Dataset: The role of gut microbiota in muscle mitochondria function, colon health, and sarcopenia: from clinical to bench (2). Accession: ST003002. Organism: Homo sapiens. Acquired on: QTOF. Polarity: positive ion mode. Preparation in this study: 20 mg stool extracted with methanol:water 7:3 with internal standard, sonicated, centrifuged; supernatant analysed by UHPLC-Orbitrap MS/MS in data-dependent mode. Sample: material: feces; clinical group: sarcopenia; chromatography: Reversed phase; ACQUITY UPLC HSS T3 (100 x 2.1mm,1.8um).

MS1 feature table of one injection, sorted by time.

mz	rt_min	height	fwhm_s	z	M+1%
278.172	2.83	5.2e2	5	-	-
345.079	2.83	3.7e2	5	-	-
220.169	2.83	3.2e2	4	-	-
488.270	2.83	3.1e2	5	-	-
377.141	2.84	4.7e2	2	-	-
259.939	2.84	3.5e2	24	-	-
130.159	2.85	1.3e3	5	-	-
267.168	2.85	9.7e2	4	-	-
302.207	2.85	6.4e2	3	-	-
369.123	2.85	3.5e2	3	-	-
199.093	2.85	2.9e2	4	-	-
247.107	2.85	2.9e2	3	-	-
288.192	2.85	4.1e2	3	-	-
360.212	2.86	1.1e3	4	-	-
114.092	2.86	2.8e2	4	-	-
286.249	2.87	6.3e2	3	-	-
247.143	2.87	5.6e2	2	-	-
279.207	2.87	4.0e2	3	-	-
307.176	2.88	8.4e2	2	-	-
358.164	2.88	7.0e2	3	-	-
338.967	2.88	3.9e2	26	-	-
281.099	2.89	5.3e2	3	-	-
285.192	2.89	4.7e2	3	-	-
188.070	2.89	3.7e2	2	-	-
183.112	2.90	9.6e2	4	-	-
274.201	2.90	7.2e2	11	-	-
291.145	2.90	3.0e2	3	-	-
98.962	2.90	3.1e2	5	-	-
291.173	2.91	6.4e2	3	-	-
233.149	2.91	5.0e2	3	-	-
296.135	2.91	3.7e2	2	-	-
74.932	2.91	3.3e2	17	-	-
234.134	2.92	1.1e3	2	-	-
201.069	2.92	4.7e2	2	-	-
107.967	2.92	3.1e2	9	-	-
218.924	2.92	2.9e2	6	-	-
160.076	2.93	6.7e2	4	-	-
217.098	2.93	5.5e2	3	-	-
285.123	2.93	5.0e2	5	-	-
191.155	2.93	3.6e2	5	-	-
84.045	2.93	3.4e2	2	-	-
171.093	2.94	1.1e3	3	-	-
331.165	2.94	7.4e2	3	-	-
116.070	2.94	5.8e2	7	-	-
207.148	2.94	3.3e2	2	-	-
85.029	2.94	3.3e2	6	-	-
122.072	2.94	2.8e2	8	-	-
271.115	2.94	2.6e2	2	-	-
169.083	2.95	9.5e2	17	-	-
305.222	2.95	5.6e2	4	-	-
70.065	2.95	4.9e2	10	-	-
185.116	2.95	4.8e2	8	-	-
541.337	2.95	4.3e2	3	-	-
155.070	2.95	3.9e2	13	-	-
328.222	2.95	3.8e2	9	-	-
190.049	2.95	7.6e2	3	-	-
246.008	2.95	6.1e2	2	-	-
346.197	2.95	5.6e2	5	-	-
199.095	2.95	2.7e2	6	-	-
269.098	2.96	3.1e2	10	-	-
167.069	2.96	2.6e2	6	-	-
175.079	2.97	7.5e2	2	-	-
139.075	2.97	5.6e2	6	-	-
141.091	2.97	5.1e2	26	-	-
91.055	2.97	4.1e2	21	-	-
295.115	2.97	3.2e2	8	-	-
122.965	2.97	3.1e2	9	-	-
93.070	2.98	4.7e2	20	-	-
127.075	2.98	4.6e2	25	-	-
146.117	2.98	4.0e2	12	-	-
329.150	2.98	3.8e2	3	-	-
155.107	2.98	2.9e2	8	-	-
183.102	2.99	6.9e2	7	-	-
81.070	2.99	6.7e2	27	-	-
169.123	2.99	5.2e2	20	-	-
448.195	2.99	3.5e2	4	-	-
99.044	3.00	9.1e2	24	-	-
267.169	3.00	6.9e2	2	-	-
185.114	3.00	6.1e2	2	-	-
159.992	3.00	5.5e2	61	-	-
97.065	3.00	4.7e2	23	-	-
255.121	3.00	4.5e2	25	-	-
235.095	3.00	3.4e2	9	-	-
239.129	3.00	4.0e2	10	-	-
137.060	3.00	3.8e2	11	-	-
130.065	3.00	3.8e2	14	-	-
356.150	3.00	3.1e2	5	-	-
131.088	3.01	4.0e2	3	-	-
273.182	3.01	3.9e2	2	-	-
358.187	3.01	3.9e2	3	-	-
126.998	3.01	3.0e2	4	-	-
371.196	3.02	8.4e2	3	-	-
191.108	3.02	3.9e2	7	-	-
239.089	3.02	3.0e2	5	-	-
113.096	3.03	1.0e3	3	-	-
95.085	3.03	7.0e2	9	-	-
283.065	3.03	6.9e2	3	-	-
393.165	3.03	3.1e2	2	-	-
265.106	3.04	1.0e3	22	-	-
229.062	3.04	1.0e3	3	-	-
217.155	3.04	8.9e2	5	-	-
304.165	3.04	8.0e2	5	-	-
207.078	3.04	7.9e2	2	-	-
264.070	3.04	7.6e2	3	-	-
113.986	3.04	5.8e2	3	-	-
179.054	3.04	3.9e2	2	-	-
111.080	3.04	3.4e2	16	-	-
346.196	3.05	8.9e2	2	-	-
373.242	3.05	5.0e2	2	-	-
111.044	3.05	4.5e2	22	-	-
305.046	3.05	4.3e2	2	-	-
179.107	3.05	3.6e2	12	-	-
416.212	3.05	8.1e2	2	-	-
421.167	3.05	7.9e2	3	-	-
109.064	3.05	6.4e2	21	-	-
423.162	3.06	6.0e2	2	-	-
212.139	3.06	4.3e2	3	-	-
272.186	3.06	3.5e2	5	-	-
214.086	3.07	7.1e2	3	-	-
525.266	3.07	6.8e2	2	-	-
339.166	3.07	5.0e2	4	-	-
297.129	3.07	3.9e2	6	-	-
168.081	3.08	6.5e2	3	-	-
247.165	3.08	6.5e2	5	-	-
201.992	3.08	6.4e2	3	-	-
89.060	3.08	4.0e2	2	-	-
168.033	3.09	7.8e2	3	-	-
284.995	3.09	6.6e2	2	-	-
187.028	3.09	5.1e2	3	-	-
209.010	3.09	5.0e2	3	-	-
283.113	3.09	4.3e2	9	-	-
243.018	3.09	4.2e2	2	-	-
71.049	3.09	3.3e2	16	-	-
349.153	3.10	8.6e2	3	-	-
295.079	3.10	7.3e2	2	-	-
272.270	3.10	5.5e2	3	-	-
186.092	3.10	4.6e2	3	-	-
107.086	3.10	3.5e2	7	-	-
120.080	3.10	6.1e2	5	-	-
184.096	3.10	4.4e2	9	-	-
291.164	3.10	3.8e2	3	-	-
244.166	3.11	9.4e2	2	-	-
239.137	3.11	5.4e2	2	-	-
191.022	3.11	2.9e2	4	-	-
207.101	3.12	1.2e3	16	-	-
227.127	3.12	1.1e3	22	-	-
267.121	3.12	1.1e3	22	-	-
195.102	3.12	7.3e2	13	-	-
330.238	3.12	5.7e2	5	-	-
107.050	3.12	5.4e2	9	-	-
309.131	3.12	5.4e2	22	-	-
137.097	3.12	4.7e2	21	-	-
360.191	3.12	3.8e2	2	-	-
199.095	3.12	3.6e2	4	-	-
153.054	3.12	3.3e2	2	-	-
77.039	3.12	3.3e2	15	-	-
122.072	3.12	3.2e2	4	-	-
126.021	3.12	3.1e2	4	-	-
241.106	3.12	2.9e2	4	-	-
240.988	3.12	2.6e2	5	-	-
253.143	3.13	5.5e2	19	-	-
191.107	3.13	4.3e2	11	-	-
311.146	3.13	3.9e2	21	-	-
281.137	3.13	3.1e2	4	-	-
271.115	3.13	2.9e2	2	-	-
135.081	3.13	2.9e2	6	-	-
113.060	3.14	6.1e2	20	-	-
327.177	3.14	4.1e2	8	-	-
149.096	3.14	4.0e2	16	-	-
221.075	3.14	3.5e2	4	-	-
223.095	3.15	8.3e2	22	-	-
249.110	3.15	6.9e2	15	-	-
87.044	3.15	5.2e2	24	-	-
123.081	3.15	4.0e2	18	-	-
85.065	3.15	3.8e2	17	-	-
252.160	3.15	3.5e2	3	-	-
160.076	3.15	3.3e2	5	-	-
193.122	3.15	2.8e2	4	-	-
553.152	3.15	2.5e2	5	-	-
155.107	3.15	3.6e2	7	-	-
307.115	3.15	3.4e2	10	-	-
239.090	3.15	3.4e2	4	-	-
181.085	3.15	3.4e2	10	-	-
308.131	3.15	3.1e2	3	-	-
211.133	3.16	9.0e2	11	-	-
269.137	3.16	7.8e2	13	-	-
244.096	3.16	7.7e2	2	-	-
525.265	3.16	5.6e2	2	-	-
377.145	3.16	4.7e2	2	-	-
215.126	3.17	6.1e2	15	-	-
472.274	3.18	8.9e2	3	-	-
252.123	3.18	7.2e2	2	-	-
266.175	3.19	1.2e3	3	-	-
477.229	3.19	8.9e2	3	-	-
302.151	3.19	6.1e2	4	-	-
356.149	3.19	5.0e2	4	-	-
326.139	3.19	4.1e2	2	-	-
297.112	3.20	7.9e2	3	-	-
277.104	3.20	6.4e2	3	-	-
227.175	3.20	6.6e2	2	-	-
341.161	3.20	4.5e2	2	-	-
243.115	3.21	5.7e2	3	-	-
400.232	3.21	4.3e2	2	-	-
289.939	3.21	3.0e2	16	-	-
155.070	3.21	2.9e2	5	-	-
171.966	3.21	2.7e2	4	-	-
241.098	3.22	9.3e2	5	-	-
169.079	3.22	7.0e2	5	-	-
174.095	3.22	4.0e2	2	-	-
467.188	3.23	5.2e2	2	-	-
465.194	3.24	5.5e2	2	-	-
460.237	3.24	4.9e2	2	-	-
69.994	3.24	4.3e2	20	-	-
133.086	3.24	3.2e2	2	-	-
611.251	3.24	3.2e2	2	-	-
256.166	3.25	9.4e2	4	-	-
212.139	3.25	7.4e2	3	-	-
89.060	3.25	3.9e2	2	-	-
300.264	3.25	5.1e2	3	-	-
283.110	3.25	4.7e2	4	-	-
215.176	3.25	3.7e2	2	-	-
359.228	3.26	5.1e2	3	-	-
257.138	3.26	4.9e2	2	-	-
299.100	3.26	4.7e2	2	-	-
327.142	3.26	3.0e2	5	-	-
209.117	3.27	1.1e3	23	-	-
185.115	3.27	7.9e2	4	-	-
130.159	3.27	3.4e2	6	-	-
165.090	3.28	1.0e3	22	-	-
251.127	3.28	6.6e2	20	-	-
332.217	3.28	3.7e2	3	-	-
283.153	3.28	3.6e2	3	-	-
328.211	3.29	1.2e3	2	-	-
259.939	3.29	3.4e2	14	-	-
238.190	3.31	3.1e2	3	-	-
273.136	3.32	4.7e2	4	-	-
126.021	3.32	3.0e2	3	-	-
333.149	3.33	3.5e2	2	-	-
328.211	3.35	1.0e3	3	-	-
120.081	3.35	6.4e2	3	-	-
294.206	3.35	5.1e2	2	-	-
359.228	3.36	4.2e2	3	-	-
209.080	3.36	4.0e2	3	-	-
346.213	3.37	7.1e2	4	-	-
387.156	3.37	3.1e2	2	-	-
511.214	3.38	5.7e2	2	-	-
323.110	3.38	5.2e2	3	-	-
247.058	3.39	3.6e2	2	-	-
194.154	3.39	8.2e2	4	-	-
163.076	3.39	8.1e2	4	-	-
305.160	3.40	7.5e2	4	-	-
374.228	3.40	4.7e2	16	-	-
157.974	3.40	3.9e2	43	-	-
74.932	3.40	2.9e2	4	-	-
178.126	3.41	4.1e2	11	-	-
316.223	3.41	3.6e2	2	-	-
514.323	3.42	6.9e2	3	-	-
391.098	3.42	3.7e2	2	-	-
171.092	3.42	3.5e2	2	-	-
311.141	3.43	6.7e2	4	-	-
126.998	3.43	3.3e2	9	-	-
281.093	3.44	3.5e2	3	-	-
120.081	3.44	5.0e2	3	-	-
91.055	3.44	2.9e2	3	-	-
232.154	3.45	1.2e3	3	-	-
254.136	3.45	1.0e3	3	-	-
400.232	3.45	7.6e2	3	-	-
214.144	3.45	7.4e2	2	-	-
310.201	3.45	4.7e2	3	-	-
166.087	3.45	4.4e2	2	-	-
95.085	3.45	3.4e2	4	-	-
289.939	3.45	3.0e2	6	-	-
153.091	3.46	4.0e2	5	-	-
294.206	3.47	5.9e2	4	-	-
141.090	3.47	2.7e2	2	-	-
209.080	3.48	9.1e2	3	-	-
109.065	3.48	7.1e2	4	-	-
249.073	3.48	4.9e2	2	-	-
323.110	3.48	4.7e2	2	-	-
100.076	3.48	3.6e2	7	-	-
243.120	3.48	3.5e2	6	-	-
97.065	3.48	3.1e2	4	-	-
123.081	3.48	3.1e2	5	-	-
211.095	3.48	3.0e2	3	-	-
240.987	3.48	2.8e2	3	-	-
323.150	3.49	4.8e2	6	-	-
318.181	3.49	4.5e2	4	-	-
360.212	3.51	2.9e2	3	-	-
191.022	3.51	2.4e2	4	-	-
128.050	3.52	4.6e2	2	-	-
230.012	3.53	9.8e2	3	-	-
245.186	3.53	9.4e2	5	-	-
121.101	3.53	8.2e2	3	-	-
174.055	3.53	5.4e2	2	-	-
210.111	3.53	4.4e2	3	-	-
106.505	3.53	3.7e2	2	-	-
191.107	3.54	5.0e2	9	-	-
107.967	3.54	4.9e2	61	-	-
163.112	3.54	3.2e2	3	-	-
184.144	3.54	6.1e2	4	-	-
269.136	3.54	5.1e2	29	-	-
364.211	3.54	3.5e2	4	-	-
192.142	3.54	3.1e2	11	-	-
136.922	3.54	3.1e2	16	-	-
251.126	3.55	8.7e2	4	-	-
287.113	3.55	4.7e2	2	-	-
321.130	3.55	3.1e2	6	-	-
225.111	3.56	1.1e3	14	-	-
193.122	3.56	8.2e2	4	-	-
165.091	3.56	7.2e2	28	-	-
79.055	3.56	5.3e2	11	-	-
307.114	3.56	4.9e2	3	-	-
275.129	3.56	4.0e2	2	-	-
313.156	3.56	3.9e2	4	-	-
135.117	3.56	3.9e2	2	-	-
133.102	3.56	3.0e2	3	-	-
87.044	3.57	9.8e2	18	-	-
253.146	3.57	9.1e2	2	-	-
344.253	3.57	7.2e2	6	-	-
107.049	3.57	6.6e2	3	-	-
361.204	3.57	6.6e2	10	-	-
345.142	3.57	5.7e2	3	-	-
107.086	3.57	4.0e2	9	-	-
230.080	3.57	3.7e2	2	-	-
77.039	3.57	2.8e2	3	-	-
207.100	3.58	6.8e2	40	-	-
309.131	3.58	5.6e2	6	-	-
151.075	3.58	5.5e2	4	-	-
333.166	3.58	5.1e2	3	-	-
124.076	3.58	4.4e2	2	-	-
253.105	3.58	4.4e2	37	-	-
151.112	3.58	4.0e2	3	-	-
285.130	3.58	3.9e2	16	-	-
211.095	3.58	3.8e2	4	-	-
71.050	3.58	3.5e2	3	-	-
149.096	3.58	3.2e2	5	-	-
169.122	3.58	2.8e2	4	-	-
279.120	3.59	1.0e3	34	-	-
283.115	3.59	4.4e2	21	-	-
267.158	3.59	4.3e2	3	-	-
271.152	3.59	4.2e2	4	-	-
213.113	3.59	3.4e2	10	-	-
111.044	3.59	3.2e2	4	-	-
125.096	3.59	3.1e2	3	-	-
195.102	3.59	4.4e2	12	-	-
109.101	3.59	4.3e2	3	-	-
183.138	3.59	3.8e2	3	-	-
274.163	3.59	3.6e2	11	-	-
130.159	3.59	3.2e2	15	-	-
53.019	3.59	3.1e2	5	-	-
214.108	3.60	1.0e3	2	-	-
137.097	3.60	2.5e2	4	-	-
169.085	3.61	3.6e2	4	-	-
97.065	3.61	3.4e2	4	-	-
475.324	3.62	1.0e3	3	-	-
365.133	3.62	3.5e2	2	-	-
293.143	3.62	3.2e2	2	-	-
69.994	3.62	3.1e2	8	-	-
547.331	3.63	1.2e3	2	-	-
126.091	3.63	4.5e2	2	-	-
70.981	3.63	3.3e2	4	-	-
301.128	3.64	6.5e2	3	-	-
74.932	3.64	3.4e2	14	-	-
167.070	3.64	3.3e2	3	-	-
236.149	3.64	3.2e2	7	-	-
284.164	3.64	5.8e2	4	-	-
232.003	3.64	2.5e2	3	-	-
309.179	3.65	4.2e2	2	-	-
125.096	3.66	4.4e2	4	-	-
178.127	3.66	4.3e2	4	-	-
259.939	3.66	3.5e2	2	-	-
345.142	3.67	1.1e3	3	-	-
145.105	3.67	1.1e3	3	-	-
241.105	3.67	6.2e2	12	-	-
164.070	3.67	4.4e2	2	-	-
163.112	3.67	3.0e2	3	-	-
323.159	3.68	1.2e3	2	-	-
281.136	3.68	9.8e2	50	-	-
182.081	3.68	7.4e2	3	-	-
155.070	3.68	4.6e2	14	-	-
93.070	3.68	4.0e2	15	-	-
141.091	3.68	3.9e2	4	-	-
214.108	3.69	1.2e3	3	-	-
196.096	3.69	4.9e2	3	-	-
279.158	3.69	2.9e2	4	-	-
179.107	3.69	7.5e2	40	-	-
318.182	3.69	6.6e2	2	-	-
255.121	3.69	3.7e2	3	-	-
133.102	3.69	3.6e2	12	-	-
669.301	3.69	3.4e2	2	-	-
151.112	3.70	4.7e2	15	-	-
119.085	3.70	2.3e2	3	-	-
265.105	3.71	9.2e2	4	-	-
369.164	3.71	4.7e2	26	-	-
67.054	3.71	3.6e2	4	-	-
314.280	3.72	1.2e3	3	-	-
295.115	3.72	2.9e2	4	-	-
591.357	3.73	4.2e2	2	-	-
318.166	3.74	8.0e2	2	-	-
262.981	3.74	5.9e2	41	-	-
